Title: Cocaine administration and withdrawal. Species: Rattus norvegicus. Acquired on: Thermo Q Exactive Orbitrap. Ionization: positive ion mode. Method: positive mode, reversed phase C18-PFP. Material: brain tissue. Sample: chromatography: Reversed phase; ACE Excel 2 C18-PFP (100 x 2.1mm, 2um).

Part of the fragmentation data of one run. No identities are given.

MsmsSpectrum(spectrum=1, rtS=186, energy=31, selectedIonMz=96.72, peak_list=[
    (69.14,1.00),
    (79.10,0.84),
    (55.08,0.27),
    (82.24,0.08),
    (68.10,0.05)
])

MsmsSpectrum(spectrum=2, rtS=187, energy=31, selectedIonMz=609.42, peak_list=[
    (568.80,1.00),
    (599.56,0.37),
    (595.05,0.27),
    (577.19,0.24),
    (538.40,0.24),
    (598.85,0.15),
    (559.18,0.12),
    (560.17,0.11),
    (566.38,0.10),
    (532.26,0.10)
])

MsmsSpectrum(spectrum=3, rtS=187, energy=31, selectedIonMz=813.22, peak_list=[
    (726.70,1.00),
    (693.56,0.89),
    (791.06,0.73),
    (726.10,0.56),
    (717.08,0.49),
    (766.45,0.27),
    (778.43,0.25),
    (791.96,0.19),
    (720.53,0.17),
    (600.06,0.13)
])

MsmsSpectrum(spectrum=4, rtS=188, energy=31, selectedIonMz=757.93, peak_list=[
    (707.70,1.00),
    (564.05,0.86),
    (712.61,0.51),
    (674.85,0.49),
    (708.33,0.37),
    (559.29,0.35),
    (478.18,0.31),
    (606.72,0.31),
    (600.78,0.31),
    (713.30,0.31)
])

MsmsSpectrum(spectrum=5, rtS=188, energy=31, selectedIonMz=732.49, peak_list=[
    (712.61,1.00),
    (674.68,0.89),
    (563.99,0.83),
    (679.46,0.71),
    (377.17,0.59),
    (606.99,0.54),
    (656.18,0.52),
    (600.77,0.41),
    (431.22,0.39),
    (707.74,0.35)
])

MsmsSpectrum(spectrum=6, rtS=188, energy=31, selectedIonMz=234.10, peak_list=[
    (217.12,1.00)
])

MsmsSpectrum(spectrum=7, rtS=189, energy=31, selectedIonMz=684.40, peak_list=[
    (644.79,1.00),
    (674.31,0.13),
    (669.60,0.11),
    (483.88,0.10),
    (656.77,0.09),
    (670.34,0.07),
    (595.52,0.06),
    (606.03,0.06),
    (511.26,0.04),
    (625.28,0.04)
])

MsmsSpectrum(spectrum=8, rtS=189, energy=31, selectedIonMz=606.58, peak_list=[
    (564.02,1.00),
    (595.81,0.40),
    (594.78,0.32),
    (591.68,0.32),
    (534.73,0.24),
    (562.80,0.22),
    (577.21,0.21),
    (559.15,0.14),
    (567.16,0.10),
    (560.22,0.09)
])

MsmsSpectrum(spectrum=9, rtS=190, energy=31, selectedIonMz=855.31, peak_list=[
    (793.32,1.00),
    (644.76,0.74),
    (755.44,0.37),
    (836.42,0.35),
    (794.26,0.25),
    (607.34,0.24),
    (830.73,0.22),
    (706.24,0.22),
    (707.31,0.17),
    (681.20,0.16)
])

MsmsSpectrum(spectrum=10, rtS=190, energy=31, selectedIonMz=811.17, peak_list=[
    (784.82,1.00),
    (799.99,0.84),
    (792.22,0.60),
    (797.99,0.59),
    (800.97,0.58),
    (748.28,0.57),
    (751.78,0.50),
    (762.05,0.50),
    (745.28,0.46),
    (551.43,0.44)
])

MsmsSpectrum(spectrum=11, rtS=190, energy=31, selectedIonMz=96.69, peak_list=[
    (69.13,1.00),
    (79.20,0.55),
    (82.05,0.11),
    (67.22,0.08),
    (55.21,0.04),
    (53.17,0.03)
])

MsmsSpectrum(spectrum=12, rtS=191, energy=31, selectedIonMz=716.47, peak_list=[
    (670.06,1.00),
    (570.45,0.76),
    (702.16,0.58),
    (520.95,0.56),
    (651.03,0.33),
    (663.24,0.30),
    (559.20,0.25),
    (605.80,0.24),
    (610.18,0.24),
    (606.51,0.23)
])

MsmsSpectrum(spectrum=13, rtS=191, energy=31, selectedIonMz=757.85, peak_list=[
    (707.40,1.00),
    (563.95,0.81),
    (712.73,0.59),
    (708.28,0.52),
    (559.21,0.47),
    (674.79,0.37),
    (743.70,0.34),
    (478.17,0.31),
    (577.22,0.27),
    (703.29,0.25)
])

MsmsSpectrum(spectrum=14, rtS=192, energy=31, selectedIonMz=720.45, peak_list=[
    (669.96,1.00),
    (513.56,0.61),
    (559.16,0.35),
    (478.22,0.34),
    (577.06,0.32),
    (699.52,0.28),
    (662.61,0.28),
    (624.41,0.28),
    (705.24,0.27),
    (560.21,0.26)
])

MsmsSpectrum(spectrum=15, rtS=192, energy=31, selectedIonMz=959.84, peak_list=[
    (769.72,1.00),
    (892.63,0.92),
    (935.83,0.78),
    (893.41,0.72),
    (947.65,0.36),
    (887.08,0.32),
    (933.68,0.27),
    (824.84,0.26),
    (770.81,0.24),
    (825.64,0.23)
])

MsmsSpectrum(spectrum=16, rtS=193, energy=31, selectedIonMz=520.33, peak_list=[
    (503.20,1.00)
])

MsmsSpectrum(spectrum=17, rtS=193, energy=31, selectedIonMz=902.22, peak_list=[
    (852.33,1.00),
    (853.22,0.21),
    (878.51,0.13),
    (822.50,0.12),
    (843.12,0.11),
    (877.38,0.08),
    (763.44,0.08),
    (813.60,0.07),
    (816.49,0.07),
    (855.31,0.07)
])

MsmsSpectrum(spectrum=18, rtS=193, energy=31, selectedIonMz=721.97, peak_list=[
    (679.37,1.00),
    (570.43,0.94),
    (711.52,0.56),
    (605.65,0.43),
    (561.78,0.42),
    (660.39,0.41),
    (568.68,0.38),
    (520.79,0.37),
    (556.54,0.31),
    (617.03,0.31)
])

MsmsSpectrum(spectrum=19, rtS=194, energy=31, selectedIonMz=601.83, peak_list=[
    (568.71,1.00),
    (565.74,0.24),
    (570.30,0.22),
    (571.14,0.19),
    (561.91,0.17),
    (576.96,0.16),
    (520.96,0.14),
    (538.35,0.14),
    (542.89,0.12),
    (426.83,0.09)
])

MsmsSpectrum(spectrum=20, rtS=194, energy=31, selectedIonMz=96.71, peak_list=[
    (68.96,1.00),
    (79.10,0.73),
    (54.97,0.19),
    (67.32,0.05)
])

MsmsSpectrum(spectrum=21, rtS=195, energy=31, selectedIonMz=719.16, peak_list=[
    (674.76,1.00),
    (570.46,0.73),
    (520.94,0.48),
    (606.49,0.39),
    (707.56,0.31),
    (706.65,0.29),
    (655.90,0.29),
    (561.60,0.29),
    (638.52,0.27),
    (664.10,0.26)
])

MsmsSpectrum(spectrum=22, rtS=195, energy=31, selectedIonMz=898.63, peak_list=[
    (845.30,1.00),
    (846.30,0.24),
    (836.31,0.14),
    (864.32,0.10),
    (878.44,0.10),
    (818.13,0.10),
    (811.87,0.09),
    (600.78,0.09),
    (877.49,0.08),
    (563.66,0.06)
])

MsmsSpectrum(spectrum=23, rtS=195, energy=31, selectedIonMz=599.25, peak_list=[
    (563.88,1.00),
    (564.53,0.40),
    (562.84,0.28),
    (570.91,0.26),
    (576.88,0.24),
    (520.89,0.19),
    (570.18,0.17),
    (561.80,0.14),
    (585.99,0.14),
    (542.90,0.13)
])

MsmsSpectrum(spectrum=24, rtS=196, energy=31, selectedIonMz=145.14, peak_list=[
    (85.10,1.00),
    (127.05,0.42),
    (86.06,0.06),
    (103.08,0.05),
    (89.11,0.03)
])

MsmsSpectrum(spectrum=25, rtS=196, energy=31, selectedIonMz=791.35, peak_list=[
    (559.74,1.00),
    (708.24,0.89),
    (778.21,0.76),
    (750.97,0.73),
    (706.35,0.67),
    (707.36,0.63),
    (670.10,0.55),
    (777.29,0.53),
    (724.38,0.51),
    (596.21,0.49)
])

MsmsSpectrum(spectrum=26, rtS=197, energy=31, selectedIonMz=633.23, peak_list=[
    (601.98,1.00),
    (559.37,0.88),
    (610.22,0.66),
    (605.70,0.62),
    (588.02,0.40),
    (596.09,0.40),
    (606.45,0.29),
    (607.25,0.27),
    (488.55,0.20),
    (608.14,0.20)
])

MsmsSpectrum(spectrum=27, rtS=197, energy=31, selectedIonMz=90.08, peak_list=[
    (72.02,1.00),
    (61.80,0.63),
    (60.76,0.12),
    (73.06,0.08)
])

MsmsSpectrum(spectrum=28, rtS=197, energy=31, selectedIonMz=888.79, peak_list=[
    (665.68,1.00),
    (518.06,0.71),
    (567.63,0.49),
    (815.71,0.48),
    (766.09,0.48),
    (814.94,0.45),
    (807.81,0.42),
    (765.38,0.41),
    (876.92,0.36),
    (471.25,0.32)
])

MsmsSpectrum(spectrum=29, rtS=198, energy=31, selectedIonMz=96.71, peak_list=[
    (69.01,1.00),
    (79.11,1.00),
    (55.11,0.40),
    (68.09,0.18),
    (67.27,0.12)
])

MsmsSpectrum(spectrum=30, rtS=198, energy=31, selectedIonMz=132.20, peak_list=[
    (86.09,1.00)
])

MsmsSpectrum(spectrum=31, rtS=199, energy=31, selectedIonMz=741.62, peak_list=[
    (682.55,1.00),
    (668.70,0.72),
    (673.63,0.63),
    (677.28,0.39),
    (632.78,0.36),
    (624.13,0.30),
    (619.17,0.22),
    (515.31,0.22),
    (633.53,0.20),
    (548.24,0.18)
])

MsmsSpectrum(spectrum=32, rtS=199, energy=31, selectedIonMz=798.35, peak_list=[
    (568.61,1.00),
    (736.20,0.50),
    (760.32,0.50),
    (706.40,0.44),
    (717.36,0.43),
    (679.73,0.39),
    (724.26,0.35),
    (606.03,0.33),
    (778.22,0.29),
    (605.34,0.28)
])

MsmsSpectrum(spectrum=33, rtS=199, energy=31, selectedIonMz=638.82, peak_list=[
    (568.69,1.00),
    (611.36,0.86),
    (617.20,0.71),
    (605.85,0.60),
    (612.58,0.49),
    (613.19,0.48),
    (599.43,0.36),
    (595.21,0.32),
    (625.12,0.31),
    (538.39,0.26)
])

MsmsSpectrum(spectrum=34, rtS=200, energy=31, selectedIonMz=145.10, peak_list=[
    (85.09,1.00),
    (127.06,0.40),
    (86.07,0.06),
    (103.09,0.04)
])

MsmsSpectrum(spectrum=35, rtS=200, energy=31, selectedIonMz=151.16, peak_list=[
    (123.08,1.00),
    (124.10,0.27),
    (107.08,0.04)
])

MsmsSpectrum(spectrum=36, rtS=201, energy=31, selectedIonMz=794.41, peak_list=[
    (563.87,1.00),
    (732.32,0.76),
    (712.83,0.65),
    (755.57,0.50),
    (706.23,0.47),
    (607.09,0.45),
    (756.22,0.42),
    (707.20,0.41),
    (600.65,0.38),
    (674.51,0.37)
])

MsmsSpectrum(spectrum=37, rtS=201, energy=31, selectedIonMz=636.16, peak_list=[
    (606.43,1.00),
    (563.92,0.84),
    (609.37,0.77),
    (607.21,0.68),
    (600.71,0.45),
    (591.66,0.44),
    (613.60,0.42),
    (625.28,0.33),
    (534.80,0.27),
    (605.21,0.25)
])

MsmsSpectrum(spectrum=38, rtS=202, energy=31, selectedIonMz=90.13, peak_list=[
    (72.05,1.00),
    (61.50,0.29),
    (62.14,0.27),
    (73.11,0.10),
    (60.15,0.04)
])

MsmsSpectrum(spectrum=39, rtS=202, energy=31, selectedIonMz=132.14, peak_list=[
    (86.10,1.00)
])

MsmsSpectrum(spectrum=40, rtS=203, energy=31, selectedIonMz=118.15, peak_list=[
    (72.09,1.00)
])

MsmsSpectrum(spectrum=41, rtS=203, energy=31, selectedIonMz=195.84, peak_list=[
    (163.97,1.00),
    (178.06,0.09),
    (154.10,0.07),
    (177.10,0.07),
    (179.09,0.03),
    (138.17,0.03),
    (137.13,0.03)
])

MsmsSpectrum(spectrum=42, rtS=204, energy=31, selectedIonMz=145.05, peak_list=[
    (85.10,1.00),
    (127.04,0.46),
    (86.13,0.06),
    (103.16,0.05)
])

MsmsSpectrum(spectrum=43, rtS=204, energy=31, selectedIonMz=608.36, peak_list=[
    (591.22,1.00)
])

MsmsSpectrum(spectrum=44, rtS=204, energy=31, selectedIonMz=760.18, peak_list=[
    (594.10,1.00),
    (583.37,0.70),
    (701.45,0.65),
    (387.22,0.48),
    (702.15,0.38),
    (742.14,0.31),
    (649.66,0.22),
    (657.89,0.20),
    (648.93,0.20),
    (751.06,0.20)
])

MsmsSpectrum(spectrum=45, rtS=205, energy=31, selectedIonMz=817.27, peak_list=[
    (583.34,1.00),
    (319.11,0.84),
    (759.10,0.82),
    (799.62,0.74),
    (758.36,0.72),
    (387.21,0.64),
    (447.10,0.43),
    (649.17,0.34),
    (800.52,0.32),
    (760.14,0.26)
])

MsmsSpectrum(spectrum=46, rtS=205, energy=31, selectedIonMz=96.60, peak_list=[
    (68.96,1.00),
    (79.05,0.20),
    (54.96,0.16),
    (56.32,0.06),
    (80.15,0.04),
    (66.21,0.04),
    (69.56,0.03)
])

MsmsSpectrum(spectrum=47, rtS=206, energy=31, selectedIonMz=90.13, peak_list=[
    (72.09,1.00),
    (62.14,0.39),
    (61.51,0.19),
    (73.12,0.04)
])

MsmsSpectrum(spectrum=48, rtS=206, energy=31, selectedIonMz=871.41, peak_list=[
    (518.06,1.00),
    (824.29,0.48),
    (824.98,0.43),
    (645.08,0.41),
    (820.09,0.36),
    (685.24,0.35),
    (595.45,0.26),
    (850.41,0.24),
    (846.62,0.20),
    (693.52,0.20)
])

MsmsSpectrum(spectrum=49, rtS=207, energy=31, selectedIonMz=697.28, peak_list=[
    (660.06,1.00),
    (665.57,0.28),
    (518.01,0.13),
    (645.10,0.11),
    (595.42,0.11),
    (656.58,0.08),
    (666.48,0.07),
    (677.47,0.07),
    (636.39,0.06),
    (513.29,0.06)
])

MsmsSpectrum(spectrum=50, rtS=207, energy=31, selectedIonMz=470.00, peak_list=[
    (396.17,1.00),
    (452.19,0.31),
    (451.19,0.18),
    (423.12,0.17),
    (397.13,0.15),
    (425.11,0.11),
    (460.41,0.11),
    (424.20,0.08),
    (426.17,0.08),
    (453.15,0.08)
])

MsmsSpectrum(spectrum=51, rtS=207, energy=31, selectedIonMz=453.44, peak_list=[
    (435.36,1.00),
    (436.38,0.29),
    (209.18,0.11),
    (336.25,0.06),
    (226.23,0.05),
    (210.24,0.03)
])

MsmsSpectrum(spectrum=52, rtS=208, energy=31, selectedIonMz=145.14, peak_list=[
    (85.10,1.00),
    (127.05,0.45),
    (86.07,0.07),
    (103.15,0.05)
])

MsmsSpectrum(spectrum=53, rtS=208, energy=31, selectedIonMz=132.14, peak_list=[
    (86.12,1.00)
])

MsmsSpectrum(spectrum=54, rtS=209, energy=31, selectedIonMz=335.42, peak_list=[
    (326.63,1.00),
    (318.24,0.36)
])

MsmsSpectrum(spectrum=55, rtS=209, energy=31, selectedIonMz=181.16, peak_list=[
    (134.14,1.00),
    (133.14,0.56),
    (135.12,0.32),
    (136.18,0.03),
    (161.96,0.03)
])

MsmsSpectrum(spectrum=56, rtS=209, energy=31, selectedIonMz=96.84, peak_list=[
    (69.11,1.00),
    (79.14,0.97),
    (54.94,0.95),
    (97.07,0.12),
    (67.83,0.10)
])

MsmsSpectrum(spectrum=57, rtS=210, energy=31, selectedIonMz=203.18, peak_list=[
    (158.98,1.00),
    (185.14,0.33),
    (156.11,0.23),
    (160.20,0.14),
    (175.37,0.08),
    (154.39,0.05),
    (186.10,0.04),
    (168.25,0.04),
    (145.26,0.04),
    (184.25,0.03)
])

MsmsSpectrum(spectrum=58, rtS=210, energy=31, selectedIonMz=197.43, peak_list=[
    (124.13,1.00),
    (181.16,0.35),
    (180.19,0.34),
    (179.01,0.17),
    (168.19,0.16),
    (165.16,0.15),
    (166.14,0.14),
    (170.14,0.09),
    (151.15,0.09),
    (152.22,0.06)
])

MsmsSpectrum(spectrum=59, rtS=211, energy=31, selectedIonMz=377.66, peak_list=[
    (360.26,1.00),
    (333.19,0.73),
    (331.20,0.70),
    (359.23,0.68),
    (349.14,0.67),
    (334.29,0.66),
    (135.18,0.58),
    (243.08,0.57),
    (268.11,0.50),
    (361.18,0.42)
])

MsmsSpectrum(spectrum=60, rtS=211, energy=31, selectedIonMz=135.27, peak_list=[
    (89.11,1.00),
    (135.08,0.24),
    (107.16,0.07)
])

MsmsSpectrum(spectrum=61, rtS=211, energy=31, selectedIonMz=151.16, peak_list=[
    (123.11,1.00),
    (107.12,0.12),
    (124.09,0.12),
    (122.10,0.07),
    (133.09,0.05),
    (109.15,0.04)
])

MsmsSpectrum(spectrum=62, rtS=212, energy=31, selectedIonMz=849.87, peak_list=[
    (785.36,1.00),
    (752.33,0.85),
    (832.23,0.60),
    (775.84,0.38),
    (809.48,0.26),
    (631.69,0.24),
    (723.63,0.21),
    (746.41,0.19),
    (779.81,0.15),
    (742.79,0.15)
])

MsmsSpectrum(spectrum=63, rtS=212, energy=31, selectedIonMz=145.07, peak_list=[
    (85.09,1.00),
    (127.17,0.38),
    (86.10,0.07),
    (103.15,0.05),
    (126.53,0.03)
])

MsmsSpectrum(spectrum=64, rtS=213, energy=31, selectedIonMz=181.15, peak_list=[
    (134.13,1.00),
    (133.17,0.61),
    (135.14,0.25),
    (148.98,0.05),
    (132.27,0.04)
])

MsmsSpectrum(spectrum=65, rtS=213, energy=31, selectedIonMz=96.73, peak_list=[
    (69.13,1.00),
    (79.18,0.34),
    (55.12,0.29),
    (67.92,0.04)
])

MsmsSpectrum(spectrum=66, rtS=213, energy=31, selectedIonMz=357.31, peak_list=[
    (348.60,1.00),
    (340.12,0.85),
    (340.76,0.07)
])

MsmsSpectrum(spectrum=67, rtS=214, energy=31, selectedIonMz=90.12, peak_list=[
    (72.07,1.00),
    (62.07,0.48),
    (61.20,0.15),
    (73.18,0.06),
    (90.18,0.04)
])

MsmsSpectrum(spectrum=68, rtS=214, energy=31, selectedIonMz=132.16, peak_list=[
    (86.12,1.00)
])

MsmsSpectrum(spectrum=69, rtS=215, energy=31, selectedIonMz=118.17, peak_list=[
    (72.10,1.00)
])

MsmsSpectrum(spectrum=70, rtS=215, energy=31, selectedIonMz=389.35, peak_list=[
    (313.25,1.00),
    (371.24,0.72),
    (325.22,0.45),
    (372.24,0.28),
    (314.23,0.24),
    (326.24,0.16),
    (343.21,0.14),
    (370.39,0.14),
    (312.33,0.14),
    (344.26,0.06)
])

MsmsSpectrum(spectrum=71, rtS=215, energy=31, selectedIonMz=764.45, peak_list=[
    (608.39,1.00),
    (685.04,0.57),
    (709.03,0.43),
    (717.87,0.34),
    (609.43,0.31),
    (708.37,0.30),
    (595.51,0.25),
    (701.56,0.22),
    (678.07,0.21),
    (304.79,0.18)
])

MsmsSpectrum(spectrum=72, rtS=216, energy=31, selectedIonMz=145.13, peak_list=[
    (85.10,1.00),
    (127.04,0.44),
    (86.09,0.06),
    (103.06,0.06)
])

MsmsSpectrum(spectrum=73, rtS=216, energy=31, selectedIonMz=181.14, peak_list=[
    (134.12,1.00),
    (133.15,0.61),
    (135.08,0.22),
    (149.09,0.08),
    (162.04,0.04),
    (132.09,0.03)
])

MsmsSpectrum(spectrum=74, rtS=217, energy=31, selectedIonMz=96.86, peak_list=[
    (69.15,1.00),
    (79.20,0.58),
    (55.27,0.19),
    (77.02,0.07),
    (82.32,0.06),
    (69.97,0.03)
])

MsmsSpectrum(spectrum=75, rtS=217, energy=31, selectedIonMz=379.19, peak_list=[
    (362.11,1.00),
    (370.69,0.90)
])

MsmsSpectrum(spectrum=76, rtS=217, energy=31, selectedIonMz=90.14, peak_list=[
    (72.03,1.00),
    (61.99,0.64),
    (61.00,0.11),
    (73.07,0.07),
    (90.12,0.04)
])

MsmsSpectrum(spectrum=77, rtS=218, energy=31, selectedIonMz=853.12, peak_list=[
    (823.45,1.00),
    (785.78,0.84),
    (827.20,0.14),
    (500.27,0.08),
    (817.39,0.08),
    (813.99,0.06),
    (762.11,0.05),
    (841.04,0.03),
    (779.83,0.03)
])

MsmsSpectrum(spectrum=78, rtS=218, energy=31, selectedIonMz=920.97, peak_list=[
    (853.62,1.00),
    (823.40,0.83),
    (852.90,0.75),
    (891.17,0.51),
    (785.74,0.42),
    (500.27,0.18),
    (829.79,0.10),
    (909.60,0.09),
    (900.60,0.06),
    (855.04,0.05)
])

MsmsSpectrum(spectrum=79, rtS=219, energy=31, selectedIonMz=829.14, peak_list=[
    (803.24,1.00),
    (781.52,0.46),
    (753.22,0.40),
    (708.05,0.27),
    (812.36,0.15),
    (712.51,0.13),
    (601.27,0.11),
    (624.40,0.10),
    (813.06,0.10),
    (800.62,0.10)
])

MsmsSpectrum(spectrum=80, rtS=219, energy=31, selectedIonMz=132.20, peak_list=[
    (86.11,1.00)
])

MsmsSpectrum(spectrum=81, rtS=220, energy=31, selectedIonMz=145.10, peak_list=[
    (85.09,1.00),
    (127.18,0.40),
    (86.14,0.07),
    (103.12,0.05),
    (126.54,0.03)
])

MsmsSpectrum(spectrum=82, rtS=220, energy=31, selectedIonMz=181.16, peak_list=[
    (134.16,1.00),
    (133.17,0.63),
    (135.12,0.24),
    (148.99,0.10),
    (132.31,0.05),
    (163.08,0.04),
    (162.03,0.03)
])

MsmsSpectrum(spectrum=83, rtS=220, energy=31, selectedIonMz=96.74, peak_list=[
    (79.00,1.00),
    (69.16,0.75),
    (68.01,0.41),
    (54.92,0.33),
    (82.03,0.06)
])

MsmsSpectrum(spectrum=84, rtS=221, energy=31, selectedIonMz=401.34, peak_list=[
    (392.71,1.00),
    (384.24,0.93)
])

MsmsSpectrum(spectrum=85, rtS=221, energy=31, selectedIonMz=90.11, peak_list=[
    (72.02,1.00),
    (61.91,0.54),
    (61.18,0.12),
    (73.14,0.09),
    (60.44,0.06)
])

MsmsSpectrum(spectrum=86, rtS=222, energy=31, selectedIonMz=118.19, peak_list=[
    (72.10,1.00)
])

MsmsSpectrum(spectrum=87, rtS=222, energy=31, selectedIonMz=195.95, peak_list=[
    (163.91,1.00),
    (178.07,0.15),
    (177.05,0.07),
    (154.16,0.06),
    (179.01,0.04),
    (137.15,0.03)
])

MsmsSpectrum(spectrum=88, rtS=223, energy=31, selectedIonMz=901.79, peak_list=[
    (785.11,1.00),
    (872.46,0.85),
    (752.41,0.59),
    (860.17,0.46),
    (843.51,0.40),
    (786.26,0.35),
    (723.58,0.31),
    (775.59,0.29),
    (751.76,0.28),
    (851.24,0.25)
])

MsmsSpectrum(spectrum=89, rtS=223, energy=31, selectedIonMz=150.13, peak_list=[
    (132.08,1.00),
    (131.16,0.75),
    (107.09,0.45),
    (133.16,0.41),
    (123.15,0.32),
    (150.12,0.21),
    (122.13,0.13),
    (130.25,0.13),
    (121.04,0.11)
])

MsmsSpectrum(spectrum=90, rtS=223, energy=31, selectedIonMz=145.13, peak_list=[
    (85.10,1.00),
    (127.06,0.41),
    (86.18,0.07),
    (103.07,0.05)
])

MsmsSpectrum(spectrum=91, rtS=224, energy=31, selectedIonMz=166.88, peak_list=[
    (120.12,1.00),
    (135.00,0.34),
    (149.07,0.20),
    (121.10,0.15),
    (150.16,0.13),
    (138.09,0.07),
    (139.06,0.07),
    (123.15,0.05),
    (134.32,0.05),
    (148.12,0.04)
])

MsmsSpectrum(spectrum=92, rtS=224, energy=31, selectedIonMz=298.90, peak_list=[
    (150.09,1.00),
    (149.11,0.05)
])

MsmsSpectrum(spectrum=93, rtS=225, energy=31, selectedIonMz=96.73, peak_list=[
    (69.04,1.00),
    (79.05,0.50),
    (55.13,0.36),
    (68.17,0.25),
    (69.66,0.20),
    (97.08,0.14),
    (67.23,0.04)
])

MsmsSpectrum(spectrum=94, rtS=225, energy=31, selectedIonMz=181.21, peak_list=[
    (134.15,1.00),
    (133.09,0.57),
    (135.12,0.24),
    (148.98,0.06),
    (162.03,0.04),
    (163.10,0.03)
])

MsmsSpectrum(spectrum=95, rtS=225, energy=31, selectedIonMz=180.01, peak_list=[
    (163.16,1.00),
    (133.11,0.52),
    (134.14,0.34),
    (161.12,0.32),
    (162.22,0.13),
    (132.05,0.11),
    (121.09,0.07),
    (135.10,0.05),
    (119.11,0.03)
])

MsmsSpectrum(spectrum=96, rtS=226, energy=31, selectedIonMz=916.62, peak_list=[
    (800.16,1.00),
    (849.59,0.63),
    (848.69,0.59),
    (707.22,0.59),
    (843.02,0.44),
    (743.65,0.41),
    (690.24,0.33),
    (885.27,0.28),
    (698.79,0.26),
    (579.13,0.24)
])

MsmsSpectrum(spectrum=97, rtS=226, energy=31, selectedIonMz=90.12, peak_list=[
    (72.11,1.00),
    (62.08,0.54),
    (61.32,0.13),
    (73.11,0.08),
    (57.12,0.03)
])

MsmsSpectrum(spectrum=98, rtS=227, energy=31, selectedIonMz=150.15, peak_list=[
    (132.09,1.00),
    (131.08,0.82),
    (123.18,0.71),
    (133.12,0.42),
    (122.19,0.25),
    (121.04,0.17),
    (130.14,0.17),
    (150.18,0.15),
    (107.02,0.11),
    (104.07,0.06)
])

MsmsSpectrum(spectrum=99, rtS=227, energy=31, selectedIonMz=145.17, peak_list=[
    (85.10,1.00),
    (127.07,0.44),
    (86.19,0.07),
    (103.16,0.05)
])

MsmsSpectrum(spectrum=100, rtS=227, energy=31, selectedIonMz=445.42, peak_list=[
    (428.27,1.00),
    (436.68,0.52),
    (295.58,0.07),
    (251.62,0.07),
    (273.55,0.05),
    (229.61,0.05),
    (392.83,0.04)
])
